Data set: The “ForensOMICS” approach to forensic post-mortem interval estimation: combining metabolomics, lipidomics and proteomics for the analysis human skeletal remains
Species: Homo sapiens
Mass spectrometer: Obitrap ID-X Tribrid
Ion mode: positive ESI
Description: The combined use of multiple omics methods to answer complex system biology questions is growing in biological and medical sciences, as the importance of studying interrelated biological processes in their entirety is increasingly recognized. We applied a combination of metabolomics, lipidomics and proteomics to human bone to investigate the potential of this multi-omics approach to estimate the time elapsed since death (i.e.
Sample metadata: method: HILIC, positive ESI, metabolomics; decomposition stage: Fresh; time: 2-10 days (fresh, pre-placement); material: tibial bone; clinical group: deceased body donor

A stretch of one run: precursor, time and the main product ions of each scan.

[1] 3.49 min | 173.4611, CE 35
| m/z | rel. int. |
|---|---|
| 52.8570 | 11 |
| 58.6224 | 12 |
| 72.9511 | 11 |
| 73.1545 | 12 |
| 80.1780 | 12 |
| 90.4854 | 10 |
| 100.4279 | 12 |
| 116.4907 | 13 |
| 162.9499 | 11 |
| 173.4585 | 100 |

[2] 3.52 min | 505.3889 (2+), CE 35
| m/z | rel. int. |
|---|---|
| 131.0702 | 16 |
| 133.0853 | 100 |
| 139.8847 | 13 |
| 173.4559 | 85 |
| 173.4654 | 45 |
| 177.1114 | 50 |
| 199.1245 | 16 |
| 221.1375 | 34 |
| 284.2256 | 18 |
| 362.2208 | 35 |
| 362.7242 | 20 |
| 478.8575 | 17 |
| 514.1954 | 20 |
| 803.1074 | 18 |

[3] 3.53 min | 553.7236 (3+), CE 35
| m/z | rel. int. |
|---|---|
| 147.3516 | 77 |
| 147.3607 | 100 |
| 147.3686 | 65 |
| 147.3781 | 75 |
| 147.3855 | 49 |
| 173.4610 | 100 |
| 177.1114 | 60 |
| 213.2177 | 43 |
| 234.2031 | 45 |
| 321.2165 | 50 |
| 355.0695 | 74 |
| 368.9796 | 47 |
| 471.6726 | 54 |
| 1177.4086 | 59 |

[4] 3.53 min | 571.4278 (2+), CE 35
| m/z | rel. int. |
|---|---|
| 133.0853 | 75 |
| 173.4568 | 100 |
| 173.4663 | 20 |
| 177.1116 | 30 |
| 221.1376 | 41 |
| 257.4179 | 14 |
| 304.3424 | 14 |
| 339.5870 | 13 |
| 389.1412 | 14 |
| 412.4099 | 16 |
| 751.9251 | 13 |
| 908.5004 | 15 |
| 1000.1544 | 14 |
| 1100.2814 | 16 |

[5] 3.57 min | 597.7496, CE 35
| m/z | rel. int. |
|---|---|
| 89.0594 | 79 |
| 110.0300 | 33 |
| 133.0853 | 100 |
| 152.0901 | 38 |
| 207.1288 | 35 |
| 358.9084 | 43 |
| 378.3434 | 38 |
| 448.0023 | 43 |

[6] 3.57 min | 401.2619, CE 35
| m/z | rel. int. |
|---|---|
| 75.8781 | 33 |
| 89.0593 | 100 |
| 89.9056 | 38 |
| 130.0612 | 39 |
| 156.0072 | 36 |
| 156.8957 | 35 |
| 161.1828 | 34 |
| 182.1425 | 37 |
| 273.2738 | 36 |
| 397.4850 | 38 |

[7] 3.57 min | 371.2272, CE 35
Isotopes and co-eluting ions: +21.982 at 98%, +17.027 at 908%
| m/z | rel. int. |
|---|---|
| 65.9541 | 14 |
| 78.3678 | 16 |
| 89.0592 | 25 |
| 94.4328 | 15 |
| 95.5540 | 15 |
| 102.1704 | 15 |
| 120.8131 | 15 |
| 132.5685 | 16 |
| 173.4541 | 51 |
| 173.4637 | 100 |
| 206.3771 | 15 |
| 313.7978 | 14 |

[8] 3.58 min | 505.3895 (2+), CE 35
| m/z | rel. int. |
|---|---|
| 133.0852 | 87 |
| 173.4539 | 46 |
| 173.4637 | 100 |
| 177.1116 | 48 |
| 217.7365 | 18 |
| 221.1380 | 32 |
| 339.5462 | 19 |
| 342.9193 | 21 |
| 362.2219 | 23 |
| 424.1660 | 18 |
| 459.2791 | 20 |
| 591.3544 | 18 |
| 605.6678 | 17 |
| 923.5393 | 17 |

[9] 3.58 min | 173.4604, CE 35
| m/z | rel. int. |
|---|---|
| 52.1070 | 46 |
| 59.3655 | 56 |
| 61.3558 | 45 |
| 70.1112 | 41 |
| 74.7329 | 40 |
| 82.0697 | 37 |
| 82.2768 | 37 |
| 84.2997 | 41 |
| 150.2376 | 56 |
| 173.4624 | 100 |

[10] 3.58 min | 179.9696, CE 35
| m/z | rel. int. |
|---|---|
| 60.0174 | 87 |
| 76.9120 | 100 |
| 115.1348 | 85 |
| 130.9256 | 84 |

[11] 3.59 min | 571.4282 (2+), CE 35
| m/z | rel. int. |
|---|---|
| 122.7186 | 11 |
| 130.9563 | 11 |
| 133.0853 | 80 |
| 141.2517 | 9 |
| 150.7516 | 12 |
| 173.4605 | 100 |
| 177.1114 | 30 |
| 180.1209 | 12 |
| 221.1376 | 18 |
| 433.2875 | 14 |
| 456.7034 | 15 |
| 563.4138 | 13 |
| 606.3313 | 18 |
| 1073.0549 | 15 |

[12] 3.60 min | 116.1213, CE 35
| m/z | rel. int. |
|---|---|
| 58.0648 | 100 |
| 59.0727 | 28 |

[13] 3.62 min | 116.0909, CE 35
| m/z | rel. int. |
|---|---|
| 58.0648 | 100 |
| 59.0727 | 34 |

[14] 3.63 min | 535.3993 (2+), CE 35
| m/z | rel. int. |
|---|---|
| 133.0854 | 33 |
| 169.7848 | 11 |
| 173.4617 | 100 |
| 177.1119 | 18 |
| 177.3657 | 11 |
| 207.9540 | 13 |
| 235.4931 | 13 |
| 279.0310 | 11 |
| 332.2424 | 12 |
| 384.3872 | 11 |
| 501.3932 | 12 |
| 507.4886 | 12 |
| 542.6026 | 12 |
| 916.6254 | 17 |

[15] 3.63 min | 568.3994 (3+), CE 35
| m/z | rel. int. |
|---|---|
| 150.8098 | 9 |
| 152.5821 | 9 |
| 162.0186 | 10 |
| 173.4599 | 100 |
| 177.1121 | 10 |
| 221.1381 | 13 |
| 229.4517 | 11 |
| 551.4489 | 32 |
| 590.3513 | 13 |
| 964.7062 | 12 |
| 1475.7893 | 15 |
| 1600.9425 | 12 |
| 1611.9928 | 14 |
| 1692.3450 | 15 |

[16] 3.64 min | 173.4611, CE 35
| m/z | rel. int. |
|---|---|
| 65.3101 | 63 |
| 86.0598 | 76 |
| 90.5984 | 65 |
| 105.8348 | 60 |
| 114.0544 | 100 |
| 118.5856 | 66 |
| 138.1348 | 62 |
| 152.4864 | 67 |

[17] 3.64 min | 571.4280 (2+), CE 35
| m/z | rel. int. |
|---|---|
| 133.0853 | 100 |
| 173.4556 | 32 |
| 173.4633 | 40 |
| 177.1116 | 48 |
| 186.6519 | 20 |
| 223.2670 | 20 |
| 333.2262 | 20 |
| 383.3073 | 20 |
| 428.2613 | 22 |
| 563.4146 | 22 |
| 661.0838 | 23 |
| 753.0957 | 23 |
| 905.6964 | 21 |
| 983.3740 | 20 |

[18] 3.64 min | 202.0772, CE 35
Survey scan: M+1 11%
| m/z | rel. int. |
|---|---|
| 85.8965 | 3 |
| 102.0910 | 4 |
| 202.0771 | 100 |

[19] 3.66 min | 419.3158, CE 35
| m/z | rel. int. |
|---|---|
| 71.0853 | 39 |
| 98.9241 | 16 |
| 149.0227 | 100 |
| 189.0669 | 15 |
| 223.0500 | 19 |

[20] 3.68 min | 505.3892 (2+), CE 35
| m/z | rel. int. |
|---|---|
| 133.0854 | 100 |
| 173.4556 | 69 |
| 173.4647 | 56 |
| 177.1116 | 48 |
| 199.1248 | 21 |
| 216.9073 | 15 |
| 221.1379 | 38 |
| 227.7911 | 16 |
| 303.2507 | 17 |
| 362.2218 | 32 |
| 364.9455 | 15 |
| 608.3809 | 17 |
| 733.5113 | 18 |
| 752.7969 | 17 |

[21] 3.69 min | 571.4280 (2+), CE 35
| m/z | rel. int. |
|---|---|
| 133.0853 | 100 |
| 173.4561 | 48 |
| 175.5380 | 16 |
| 177.1113 | 36 |
| 221.1372 | 18 |
| 258.7256 | 14 |
| 299.9585 | 15 |
| 328.7356 | 15 |
| 341.3404 | 18 |
| 368.2314 | 16 |
| 387.3891 | 19 |
| 416.6268 | 16 |
| 445.5651 | 15 |
| 696.4378 | 23 |

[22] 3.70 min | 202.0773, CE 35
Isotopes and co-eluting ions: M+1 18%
| m/z | rel. int. |
|---|---|
| 59.8670 | 3 |
| 60.6887 | 3 |
| 68.1721 | 3 |
| 74.9203 | 3 |
| 77.5558 | 3 |
| 79.1273 | 3 |
| 81.9967 | 3 |
| 92.3820 | 3 |
| 173.4490 | 4 |
| 173.4614 | 16 |
| 177.2987 | 3 |
| 202.0770 | 100 |

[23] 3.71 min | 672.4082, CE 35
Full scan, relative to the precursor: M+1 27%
| m/z | rel. int. |
|---|---|
| 89.0593 | 80 |
| 121.8310 | 32 |
| 133.0854 | 100 |
| 150.8342 | 34 |
| 151.8740 | 38 |
| 232.7674 | 39 |
| 442.3853 | 34 |
| 638.0892 | 35 |

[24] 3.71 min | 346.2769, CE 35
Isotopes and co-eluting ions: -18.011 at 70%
| m/z | rel. int. |
|---|---|
| 75.0257 | 59 |
| 93.0361 | 100 |
| 117.0726 | 46 |
| 304.2292 | 100 |

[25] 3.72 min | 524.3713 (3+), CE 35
| m/z | rel. int. |
|---|---|
| 133.0855 | 9 |
| 169.5731 | 5 |
| 173.4567 | 15 |
| 173.4658 | 7 |
| 184.0725 | 100 |
| 218.6629 | 5 |
| 225.1363 | 5 |
| 240.5351 | 5 |
| 263.8657 | 5 |
| 346.4839 | 5 |
| 507.4232 | 12 |
| 524.3697 | 29 |
| 577.4991 | 6 |
| 592.2309 | 5 |

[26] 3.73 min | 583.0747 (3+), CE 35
| m/z | rel. int. |
|---|---|
| 142.9460 | 25 |
| 173.4621 | 100 |
| 177.1109 | 34 |
| 215.9296 | 25 |
| 218.4657 | 27 |
| 225.1478 | 27 |
| 257.4977 | 27 |
| 270.6237 | 25 |
| 273.4397 | 25 |
| 300.3045 | 25 |
| 341.7455 | 25 |
| 421.5216 | 25 |
| 439.8853 | 26 |
| 1425.6024 | 35 |

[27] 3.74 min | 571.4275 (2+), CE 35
| m/z | rel. int. |
|---|---|
| 133.0854 | 100 |
| 134.0884 | 15 |
| 157.3675 | 16 |
| 173.4602 | 44 |
| 177.1115 | 71 |
| 177.6146 | 16 |
| 184.0138 | 15 |
| 185.4180 | 16 |
| 231.8431 | 16 |
| 283.1750 | 21 |
| 326.5263 | 18 |
| 485.3615 | 23 |
| 563.4145 | 19 |
| 1141.0352 | 19 |

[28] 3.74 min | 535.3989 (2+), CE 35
| m/z | rel. int. |
|---|---|
| 133.0854 | 100 |
| 153.9344 | 33 |
| 173.4565 | 100 |
| 177.1115 | 52 |
| 196.4489 | 35 |
| 220.9308 | 38 |
| 242.2733 | 36 |
| 294.4658 | 35 |
| 306.6994 | 42 |
| 344.9527 | 41 |
| 406.7475 | 43 |
| 507.5471 | 39 |
| 672.9332 | 39 |
| 1022.9283 | 47 |

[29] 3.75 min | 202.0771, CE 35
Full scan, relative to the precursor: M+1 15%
| m/z | rel. int. |
|---|---|
| 59.4785 | 4 |
| 67.7559 | 3 |
| 70.2251 | 3 |
| 83.3828 | 3 |
| 98.9869 | 3 |
| 101.3373 | 3 |
| 105.5523 | 3 |
| 139.3895 | 3 |
| 147.0564 | 3 |
| 173.4585 | 7 |
| 196.6062 | 3 |
| 202.0770 | 100 |

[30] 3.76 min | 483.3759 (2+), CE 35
| m/z | rel. int. |
|---|---|
| 103.9432 | 12 |
| 133.0853 | 43 |
| 141.1679 | 16 |
| 147.7932 | 16 |
| 166.2013 | 17 |
| 173.4573 | 100 |
| 177.1121 | 22 |
| 282.3885 | 23 |
| 283.1744 | 30 |
| 293.4739 | 26 |
| 374.2132 | 20 |
| 427.5553 | 21 |
| 654.8158 | 24 |
| 739.9587 | 24 |
